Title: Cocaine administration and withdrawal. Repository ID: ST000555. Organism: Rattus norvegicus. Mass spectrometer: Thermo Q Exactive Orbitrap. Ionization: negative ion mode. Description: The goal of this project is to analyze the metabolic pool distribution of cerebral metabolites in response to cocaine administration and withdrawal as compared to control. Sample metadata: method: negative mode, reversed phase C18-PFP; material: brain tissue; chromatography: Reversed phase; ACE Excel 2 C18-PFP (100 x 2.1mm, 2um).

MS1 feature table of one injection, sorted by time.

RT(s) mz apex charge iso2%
97 170.0 8.1e4 - -
97 565.1 6.7e4 1 -
97 847.9 5.4e4 1 -
98 203.0 7.8e4 1 9
100 344.0 6.0e4 1 6
101 210.1 1.2e5 1 -
101 274.1 7.4e4 1 -
102 176.0 5.0e4 1 5
103 369.2 1.5e5 1 4
103 314.1 5.9e4 1 -
104 238.1 5.2e4 - -
106 416.2 9.9e4 1 10
106 279.1 5.3e4 1 -
106 208.0 4.8e4 1 -
108 369.2 1.2e5 1 6
109 292.1 4.8e5 1 3
109 584.5 7.8e4 - -
109 585.0 5.7e5 1 7
109 207.1 7.6e4 - -
111 233.0 2.7e5 1 7
111 243.1 5.0e4 1 -
111 296.1 1.1e5 1 3
111 364.2 9.1e4 1 7
113 411.1 4.8e4 1 -
115 220.1 4.7e4 1 -
116 172.1 1.0e6 1 1
116 249.1 6.7e4 1 -
116 188.1 1.6e5 1 2
116 171.3 8.4e4 - -
116 549.2 7.8e4 1 -
117 368.2 5.3e4 - -
118 164.0 1.5e6 1 1
118 328.9 8.0e4 1 -
118 683.1 6.3e4 1 12
118 274.1 1.8e5 1 6
118 434.1 7.9e4 1 10
118 217.0 9.0e4 - -
119 222.0 7.9e4 1 3
122 345.1 5.8e4 1 -
124 258.1 1.5e5 1 -
